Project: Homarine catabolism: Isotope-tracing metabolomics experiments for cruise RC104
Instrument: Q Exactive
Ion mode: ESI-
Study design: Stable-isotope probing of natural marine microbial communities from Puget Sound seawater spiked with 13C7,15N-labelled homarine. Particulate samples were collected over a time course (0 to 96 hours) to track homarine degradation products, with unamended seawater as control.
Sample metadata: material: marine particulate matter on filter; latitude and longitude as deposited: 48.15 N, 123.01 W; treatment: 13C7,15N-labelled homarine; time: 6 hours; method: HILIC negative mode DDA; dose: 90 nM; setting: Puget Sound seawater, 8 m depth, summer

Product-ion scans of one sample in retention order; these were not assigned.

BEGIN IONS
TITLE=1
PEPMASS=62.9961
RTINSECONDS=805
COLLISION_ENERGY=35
62.9962 100
END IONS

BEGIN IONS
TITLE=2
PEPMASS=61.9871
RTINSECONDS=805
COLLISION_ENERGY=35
61.9872 100
61.9952 22
END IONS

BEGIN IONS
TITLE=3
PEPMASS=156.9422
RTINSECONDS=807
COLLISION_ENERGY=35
74.9926 5
90.9702 100
93.0527 10
156.9424 5
END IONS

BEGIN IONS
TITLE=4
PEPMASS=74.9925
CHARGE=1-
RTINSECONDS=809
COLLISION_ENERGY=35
59.9661 1
74.9926 100
END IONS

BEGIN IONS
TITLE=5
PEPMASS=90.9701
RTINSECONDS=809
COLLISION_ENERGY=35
50.0024 3
59.9660 1
74.9896 9
79.0919 1
90.9702 100
END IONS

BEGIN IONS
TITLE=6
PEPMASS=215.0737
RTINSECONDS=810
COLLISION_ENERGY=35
65.9571 12
66.9649 24
144.0081 5
147.1000 8
148.9611 52
149.1156 14
174.9406 14
188.9540 5
192.9512 9
215.0738 100
END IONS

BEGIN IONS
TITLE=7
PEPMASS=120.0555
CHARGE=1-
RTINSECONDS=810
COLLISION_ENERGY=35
61.9872 6
63.9965 1
65.0133 4
79.0290 4
85.8664 2
94.9917 2
95.9811 2
120.0556 100
END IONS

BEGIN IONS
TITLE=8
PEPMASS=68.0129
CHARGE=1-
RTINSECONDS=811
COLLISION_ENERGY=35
50.0025 37
65.9973 3
68.0130 100
END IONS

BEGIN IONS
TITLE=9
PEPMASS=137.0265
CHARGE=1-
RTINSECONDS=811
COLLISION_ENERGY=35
65.9974 7
74.0227 58
74.9987 10
77.9545 7
78.9580 15
90.9830 6
93.0334 9
108.0207 8
119.0160 100
137.0269 37
END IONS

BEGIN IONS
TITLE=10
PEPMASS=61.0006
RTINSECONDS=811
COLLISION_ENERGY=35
60.9919 100
END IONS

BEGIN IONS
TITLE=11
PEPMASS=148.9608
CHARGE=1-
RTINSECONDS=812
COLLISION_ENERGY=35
74.9926 56
148.9610 100
END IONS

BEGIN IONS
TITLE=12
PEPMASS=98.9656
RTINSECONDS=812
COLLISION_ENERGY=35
51.0610 100
57.0445 92
END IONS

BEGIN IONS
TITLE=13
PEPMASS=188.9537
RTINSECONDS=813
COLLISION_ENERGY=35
74.9926 16
90.9701 6
148.9610 100
174.9406 9
188.9539 11
END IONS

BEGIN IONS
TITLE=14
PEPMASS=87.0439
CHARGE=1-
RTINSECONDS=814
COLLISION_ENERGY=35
51.4109 4
71.7586 5
71.8050 5
74.8928 5
87.0440 100
END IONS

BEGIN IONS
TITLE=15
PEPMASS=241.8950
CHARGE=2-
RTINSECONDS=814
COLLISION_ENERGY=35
61.9872 20
74.9926 91
195.9190 23
215.9159 24
221.8987 18
228.9050 53
228.9331 20
241.8952 100
356.8387 22
431.8304 27
END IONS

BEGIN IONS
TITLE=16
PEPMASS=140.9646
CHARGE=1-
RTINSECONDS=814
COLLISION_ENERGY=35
63.9612 5
74.9926 100
END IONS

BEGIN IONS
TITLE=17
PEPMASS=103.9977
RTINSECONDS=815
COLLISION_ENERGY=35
60.0080 100
65.9288 9
75.9934 11
END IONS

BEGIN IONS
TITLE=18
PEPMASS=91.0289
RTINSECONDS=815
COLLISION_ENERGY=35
50.0025 25
59.9660 7
64.0180 7
74.9896 60
91.0290 100
END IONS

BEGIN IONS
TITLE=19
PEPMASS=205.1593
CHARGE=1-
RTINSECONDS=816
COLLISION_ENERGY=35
56.9946 1
74.9927 1
138.9135 1
148.9609 1
164.9387 1
189.1280 1
205.1594 100
END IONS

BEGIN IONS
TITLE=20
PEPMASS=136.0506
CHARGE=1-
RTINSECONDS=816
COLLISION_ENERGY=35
61.9872 65
65.0134 27
67.0289 34
74.0228 67
96.0318 33
109.0396 31
118.0126 47
118.0402 32
119.0161 87
136.0506 100
END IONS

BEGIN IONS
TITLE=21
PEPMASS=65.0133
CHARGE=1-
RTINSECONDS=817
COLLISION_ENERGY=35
59.0455 1
65.0133 100
END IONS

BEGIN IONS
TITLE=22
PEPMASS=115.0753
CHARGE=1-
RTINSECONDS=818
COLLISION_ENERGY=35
71.0127 33
71.0491 19
73.0396 17
74.9926 35
115.0753 100
END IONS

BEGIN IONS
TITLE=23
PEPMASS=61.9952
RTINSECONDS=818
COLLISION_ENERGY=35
61.9872 100
61.9952 23
END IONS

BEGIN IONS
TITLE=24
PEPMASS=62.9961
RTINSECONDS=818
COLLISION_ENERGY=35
60.9919 1
62.9962 100
END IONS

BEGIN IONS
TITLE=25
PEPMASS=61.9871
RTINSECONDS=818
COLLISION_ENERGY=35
61.9872 100
61.9952 24
END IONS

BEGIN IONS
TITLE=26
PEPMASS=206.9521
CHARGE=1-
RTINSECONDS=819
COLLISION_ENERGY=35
74.9926 3
126.9039 1
132.9833 7
140.9644 1
148.9608 2
206.9519 100
END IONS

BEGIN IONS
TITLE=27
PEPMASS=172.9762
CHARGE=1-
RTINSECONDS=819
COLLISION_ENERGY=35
65.0133 4
74.9926 48
90.9702 75
132.0558 9
132.9833 100
133.9842 5
154.9467 34
154.9587 21
172.9762 85
END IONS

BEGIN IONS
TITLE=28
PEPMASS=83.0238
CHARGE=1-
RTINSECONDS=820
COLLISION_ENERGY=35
56.0004 1
65.0133 1
68.0003 1
77.0771 1
83.0239 100
END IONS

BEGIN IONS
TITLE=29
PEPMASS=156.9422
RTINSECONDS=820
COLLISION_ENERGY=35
74.9926 5
90.9702 100
93.0528 10
156.9425 6
END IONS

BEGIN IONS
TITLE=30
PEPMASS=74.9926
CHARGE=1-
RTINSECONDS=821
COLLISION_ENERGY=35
59.9661 1
74.9927 100
END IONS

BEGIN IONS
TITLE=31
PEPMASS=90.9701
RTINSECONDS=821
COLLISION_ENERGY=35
50.0025 3
59.9661 1
71.8839 1
74.9896 7
75.0183 1
75.9154 1
90.9702 100
END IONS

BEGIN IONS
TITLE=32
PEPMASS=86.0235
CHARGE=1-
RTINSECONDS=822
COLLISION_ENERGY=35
51.5024 12
52.6072 13
53.0995 11
61.6461 11
73.4512 13
77.5066 12
86.0236 100
END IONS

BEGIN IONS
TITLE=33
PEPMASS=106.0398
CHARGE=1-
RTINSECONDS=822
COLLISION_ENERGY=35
64.0181 10
65.0133 15
87.9242 1
102.9223 1
103.9191 2
106.0400 100
END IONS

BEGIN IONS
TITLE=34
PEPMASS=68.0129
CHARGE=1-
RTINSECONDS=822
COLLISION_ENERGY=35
50.0024 38
65.9973 3
68.0130 100
END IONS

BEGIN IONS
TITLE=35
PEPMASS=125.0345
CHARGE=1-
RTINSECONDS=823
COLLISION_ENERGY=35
51.9776 41
65.9974 55
96.8888 37
112.9902 36
125.0345 100
END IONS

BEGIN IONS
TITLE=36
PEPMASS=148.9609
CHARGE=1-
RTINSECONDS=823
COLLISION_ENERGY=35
74.9926 58
148.9610 100
END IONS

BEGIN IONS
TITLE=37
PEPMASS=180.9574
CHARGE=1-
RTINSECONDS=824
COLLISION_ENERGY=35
74.9926 100
93.0334 12
137.0236 6
140.9647 46
158.9754 15
180.9573 5
END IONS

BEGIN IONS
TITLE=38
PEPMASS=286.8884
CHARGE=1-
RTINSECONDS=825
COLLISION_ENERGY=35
74.9926 39
218.2424 30
227.9233 16
240.9134 28
246.9304 16
253.9028 12
260.9093 47
264.9429 20
273.8989 100
286.8911 26
END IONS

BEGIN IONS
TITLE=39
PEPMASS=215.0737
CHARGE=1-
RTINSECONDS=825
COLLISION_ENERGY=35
65.9571 10
66.9649 21
144.0083 6
147.1000 9
148.9610 53
149.1156 12
174.9405 14
188.9540 6
192.9512 10
215.0738 100
END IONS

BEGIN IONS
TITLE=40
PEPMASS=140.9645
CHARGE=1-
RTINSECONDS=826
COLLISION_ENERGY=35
63.9613 4
74.9926 100
END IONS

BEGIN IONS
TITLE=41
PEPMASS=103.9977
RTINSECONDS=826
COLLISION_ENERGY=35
54.9471 9
58.9521 7
60.0079 100
77.0941 7
77.9333 7
78.1071 9
93.0557 7
END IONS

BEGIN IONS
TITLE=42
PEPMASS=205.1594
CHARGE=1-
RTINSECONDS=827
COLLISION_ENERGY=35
56.9946 1
74.9926 1
76.9901 1
90.9703 1
138.9136 1
148.9608 1
164.9389 1
189.1282 1
205.1594 100
END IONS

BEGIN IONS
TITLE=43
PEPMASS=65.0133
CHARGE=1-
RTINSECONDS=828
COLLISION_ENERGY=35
63.0332 1
65.0133 100
END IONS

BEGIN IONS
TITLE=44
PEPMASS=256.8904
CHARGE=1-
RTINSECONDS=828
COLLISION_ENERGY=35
74.9926 8
164.9388 12
190.9182 63
190.9744 15
208.9288 10
230.9109 36
230.9674 8
234.9086 6
248.9215 5
256.8906 100
END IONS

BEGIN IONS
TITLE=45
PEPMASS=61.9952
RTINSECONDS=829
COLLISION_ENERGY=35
61.9872 100
61.9952 24
END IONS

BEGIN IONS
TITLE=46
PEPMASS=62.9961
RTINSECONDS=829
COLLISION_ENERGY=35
62.9962 100
END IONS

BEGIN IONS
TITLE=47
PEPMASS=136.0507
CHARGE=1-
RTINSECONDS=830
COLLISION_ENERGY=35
61.9873 48
63.9614 25
65.0133 25
67.0289 22
90.0345 19
93.0335 25
96.0318 46
118.0400 27
119.0164 37
136.0507 100
END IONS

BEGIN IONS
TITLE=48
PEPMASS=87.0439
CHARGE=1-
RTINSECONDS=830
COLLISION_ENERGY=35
51.9199 3
59.9418 3
60.9921 4
66.0945 4
66.0970 3
68.9103 4
87.0440 100
END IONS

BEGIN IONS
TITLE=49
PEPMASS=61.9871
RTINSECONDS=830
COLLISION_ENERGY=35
60.9919 1
61.9872 100
61.9952 24
END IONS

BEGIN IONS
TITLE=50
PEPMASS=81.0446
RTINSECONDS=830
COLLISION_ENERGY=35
56.9249 1
64.0181 4
65.0133 18
78.9579 4
81.0446 100
END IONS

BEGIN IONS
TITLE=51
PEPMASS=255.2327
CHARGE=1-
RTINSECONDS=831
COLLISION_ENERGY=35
74.9926 3
148.9612 4
172.9761 2
174.9407 2
188.9538 1
214.9328 3
232.9441 2
241.9107 3
241.9232 1
255.2330 100
END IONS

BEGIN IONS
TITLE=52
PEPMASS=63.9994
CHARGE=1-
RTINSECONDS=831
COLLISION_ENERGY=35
62.9961 1
63.9613 3
63.9914 100
63.9995 28
END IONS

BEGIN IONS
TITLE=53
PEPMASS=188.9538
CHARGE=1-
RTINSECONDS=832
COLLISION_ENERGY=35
74.9926 17
90.9702 6
148.9610 100
174.9406 9
188.9538 13
END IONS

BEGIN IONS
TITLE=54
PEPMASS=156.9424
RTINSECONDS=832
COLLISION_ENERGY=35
74.9926 5
90.9702 100
93.0527 9
156.9424 5
END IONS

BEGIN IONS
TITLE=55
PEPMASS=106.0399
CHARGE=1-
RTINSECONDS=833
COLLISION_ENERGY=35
59.9953 1
64.0181 11
65.0133 16
79.0289 1
102.9223 1
103.9190 1
106.0399 100
END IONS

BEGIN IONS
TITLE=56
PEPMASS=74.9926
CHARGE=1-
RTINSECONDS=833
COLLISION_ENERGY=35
59.9661 1
74.9926 100
END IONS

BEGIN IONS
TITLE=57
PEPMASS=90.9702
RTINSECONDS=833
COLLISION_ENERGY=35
50.0024 2
50.9395 1
59.9661 1
61.0052 1
61.0742 1
74.9896 8
90.9702 100
END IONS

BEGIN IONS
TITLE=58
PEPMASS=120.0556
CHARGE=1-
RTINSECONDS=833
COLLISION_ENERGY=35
50.9499 2
61.9872 7
65.0134 3
74.8837 2
79.0289 3
94.9919 5
120.0557 100
END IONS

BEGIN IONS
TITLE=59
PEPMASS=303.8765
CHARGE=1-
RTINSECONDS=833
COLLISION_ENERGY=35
74.9926 20
224.9155 8
244.9104 15
255.9015 14
257.9015 7
264.9070 10
268.9198 8
277.8959 44
290.8860 100
303.8750 62
END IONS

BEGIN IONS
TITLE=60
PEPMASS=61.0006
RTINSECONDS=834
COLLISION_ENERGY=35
60.9919 100
END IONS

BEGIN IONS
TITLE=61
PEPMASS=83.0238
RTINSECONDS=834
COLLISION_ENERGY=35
65.0134 2
68.0004 1
83.0239 100
END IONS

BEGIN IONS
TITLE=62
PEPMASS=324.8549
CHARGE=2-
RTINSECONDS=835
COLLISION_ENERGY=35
276.9084 32
285.8860 20
289.8994 24
298.3930 12
298.8752 80
298.8931 13
298.9364 28
302.8882 52
303.3884 20
311.8650 100
END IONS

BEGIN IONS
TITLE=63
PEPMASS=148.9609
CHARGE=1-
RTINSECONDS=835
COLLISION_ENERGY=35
74.9926 58
148.9610 100
END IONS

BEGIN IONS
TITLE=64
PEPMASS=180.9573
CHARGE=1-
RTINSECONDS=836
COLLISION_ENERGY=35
74.9926 100
140.9647 44
158.9753 14
END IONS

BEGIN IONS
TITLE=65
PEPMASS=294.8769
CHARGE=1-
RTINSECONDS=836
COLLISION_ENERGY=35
74.9926 54
206.9511 10
242.9006 12
248.9014 32
253.9037 11
261.8915 37
268.8970 17
281.8875 100
281.9127 12
294.8773 98
END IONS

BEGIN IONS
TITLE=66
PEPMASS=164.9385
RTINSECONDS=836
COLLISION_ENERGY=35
82.0399 7
90.9702 100
121.0284 13
149.0088 11
164.9387 67
END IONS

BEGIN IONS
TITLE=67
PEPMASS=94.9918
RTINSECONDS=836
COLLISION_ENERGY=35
76.9689 100
94.9918 14
END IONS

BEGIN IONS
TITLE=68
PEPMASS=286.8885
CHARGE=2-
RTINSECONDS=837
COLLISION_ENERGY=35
74.9926 32
216.7786 27
240.9126 21
253.9023 13
260.9093 44
264.9430 14
273.8988 100
274.3997 18
286.8899 31
304.9348 13
END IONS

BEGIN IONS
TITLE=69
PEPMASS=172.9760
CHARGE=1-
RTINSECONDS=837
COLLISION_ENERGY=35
74.9926 49
90.9702 76
91.0290 4
132.0558 10
132.9834 100
133.9843 4
146.0349 6
154.9467 34
154.9588 19
172.9762 85
END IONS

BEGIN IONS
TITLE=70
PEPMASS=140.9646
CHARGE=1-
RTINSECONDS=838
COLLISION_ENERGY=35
63.9613 5
74.9926 100
END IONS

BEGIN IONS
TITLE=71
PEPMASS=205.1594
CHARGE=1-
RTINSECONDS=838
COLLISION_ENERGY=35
56.9946 1
74.9927 1
76.9902 1
138.9138 1
148.9611 2
164.9387 1
189.1284 1
190.9183 1
205.1594 100
END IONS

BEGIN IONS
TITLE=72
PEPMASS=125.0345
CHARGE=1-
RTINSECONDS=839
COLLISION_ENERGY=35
61.9497 59
65.9973 82
67.0289 100
96.9491 82
125.0346 77
END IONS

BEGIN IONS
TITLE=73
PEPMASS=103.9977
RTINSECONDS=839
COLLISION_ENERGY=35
60.0079 100
65.8317 10
66.4106 9
68.6527 9
85.7610 8
90.4234 8
END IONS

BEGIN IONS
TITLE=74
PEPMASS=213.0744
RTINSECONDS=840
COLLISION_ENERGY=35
63.9613 9
64.9691 21
92.0494 3
93.0528 3
136.0429 2
141.0006 3
142.0042 5
147.0999 7
149.1157 12
213.0781 100
END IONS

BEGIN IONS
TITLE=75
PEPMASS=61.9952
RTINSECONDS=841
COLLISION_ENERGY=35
61.9872 100
61.9952 25
END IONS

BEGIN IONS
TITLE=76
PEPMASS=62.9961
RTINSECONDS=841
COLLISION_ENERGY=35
62.9962 100
END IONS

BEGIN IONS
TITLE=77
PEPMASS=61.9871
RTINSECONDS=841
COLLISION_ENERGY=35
61.9872 100
61.9952 25
END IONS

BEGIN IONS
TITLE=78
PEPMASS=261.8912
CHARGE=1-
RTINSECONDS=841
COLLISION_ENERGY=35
74.9926 57
97.1093 5
116.1015 5
132.1492 5
222.8000 5
226.9878 5
228.9053 5
241.8948 8
248.9016 43
261.8911 100
END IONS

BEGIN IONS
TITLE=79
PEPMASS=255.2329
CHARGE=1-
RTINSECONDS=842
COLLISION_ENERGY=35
74.9927 2
76.9902 1
148.9611 5
172.9762 2
174.9404 1
188.9539 1
214.9334 2
216.0501 4
241.9121 3
255.2331 100
END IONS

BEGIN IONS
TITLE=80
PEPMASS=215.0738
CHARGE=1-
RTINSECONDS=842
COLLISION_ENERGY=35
65.9570 11
66.9649 21
74.9926 6
147.0999 8
148.9610 61
149.1156 13
174.9405 15
188.9538 6
192.9512 10
215.0737 100
END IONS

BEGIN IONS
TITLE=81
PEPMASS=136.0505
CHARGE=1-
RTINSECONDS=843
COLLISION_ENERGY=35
61.9872 59
63.9613 33
65.0134 30
65.9207 25
67.0290 27
96.0319 36
106.0401 38
109.0396 25
118.0400 39
136.0508 100
END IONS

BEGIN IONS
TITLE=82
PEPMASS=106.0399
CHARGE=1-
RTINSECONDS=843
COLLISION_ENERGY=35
59.9954 1
64.0181 10
65.0133 13
91.9075 1
96.1069 1
102.9223 1
103.9191 1
106.0399 100
END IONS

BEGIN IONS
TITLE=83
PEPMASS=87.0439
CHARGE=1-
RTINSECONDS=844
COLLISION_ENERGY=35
51.7541 4
53.5589 4
87.0440 100
END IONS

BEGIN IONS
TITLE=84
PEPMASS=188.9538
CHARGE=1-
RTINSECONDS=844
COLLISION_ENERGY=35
74.9926 17
90.9701 6
148.9610 100
174.9404 10
188.9539 12
END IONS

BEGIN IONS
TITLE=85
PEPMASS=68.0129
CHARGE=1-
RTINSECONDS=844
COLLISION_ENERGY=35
50.0024 33
65.9973 3
68.0130 100
END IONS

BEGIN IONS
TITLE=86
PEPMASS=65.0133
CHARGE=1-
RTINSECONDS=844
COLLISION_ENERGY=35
57.9207 1
65.0133 100
END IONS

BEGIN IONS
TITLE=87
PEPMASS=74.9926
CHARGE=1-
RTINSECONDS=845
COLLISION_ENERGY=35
59.9661 1
74.9926 100
END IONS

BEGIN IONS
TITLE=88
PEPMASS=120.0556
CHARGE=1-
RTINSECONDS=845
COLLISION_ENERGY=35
61.9872 11
65.0133 6
76.8752 2
79.0288 3
93.0079 2
94.9919 7
120.0556 100
END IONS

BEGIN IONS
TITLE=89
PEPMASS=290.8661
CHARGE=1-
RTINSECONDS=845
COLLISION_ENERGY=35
74.9926 12
206.9518 7
208.9494 10
222.1579 12
224.9270 13
238.9073 100
264.9427 33
277.8928 12
282.8970 24
290.8665 59
END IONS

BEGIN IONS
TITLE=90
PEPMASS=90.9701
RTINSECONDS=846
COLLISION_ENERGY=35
50.0024 2
66.0713 1
71.9517 1
74.9896 8
90.9702 100
END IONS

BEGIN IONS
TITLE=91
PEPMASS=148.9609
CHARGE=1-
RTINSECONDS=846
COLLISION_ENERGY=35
74.9926 59
87.0077 2
148.9610 100
END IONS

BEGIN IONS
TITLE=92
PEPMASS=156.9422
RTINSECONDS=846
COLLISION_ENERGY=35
74.9926 5
90.9702 100
93.0528 9
156.9425 6
END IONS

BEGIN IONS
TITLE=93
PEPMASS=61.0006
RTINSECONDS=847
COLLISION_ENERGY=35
60.9919 100
END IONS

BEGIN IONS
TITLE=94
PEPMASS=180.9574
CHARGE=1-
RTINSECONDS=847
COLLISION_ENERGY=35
74.9926 100
140.9646 45
158.9753 16
180.9575 5
END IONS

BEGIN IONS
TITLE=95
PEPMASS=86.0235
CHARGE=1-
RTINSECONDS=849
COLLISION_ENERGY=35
66.6778 13
70.5622 11
72.0997 15
72.2092 14
75.0258 17
75.3577 16
78.8316 13
82.3658 14
86.0236 100
END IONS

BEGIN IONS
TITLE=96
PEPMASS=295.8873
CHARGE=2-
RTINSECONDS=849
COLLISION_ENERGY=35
216.2207 43
247.9137 14
256.9186 16
260.9030 16
269.9080 61
270.4087 21
282.8983 100
283.3984 15
295.8860 17
302.0195 10
END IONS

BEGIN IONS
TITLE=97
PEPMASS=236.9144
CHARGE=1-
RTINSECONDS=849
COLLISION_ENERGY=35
74.9926 100
99.9045 9
168.0269 10
173.0249 10
193.1340 21
203.9282 29
216.8964 10
221.7476 19
222.9247 16
223.9241 20
END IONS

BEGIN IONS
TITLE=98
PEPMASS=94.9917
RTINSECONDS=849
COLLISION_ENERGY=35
76.9689 100
94.9918 17
END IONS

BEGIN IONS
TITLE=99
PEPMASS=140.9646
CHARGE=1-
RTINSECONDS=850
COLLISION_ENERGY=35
63.9612 4
74.9926 100
END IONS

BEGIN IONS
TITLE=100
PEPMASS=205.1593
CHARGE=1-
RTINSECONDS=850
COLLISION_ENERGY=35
56.9945 1
74.9925 1
76.9901 1
138.9134 1
148.9610 1
164.9389 1
190.9184 1
205.1594 100
END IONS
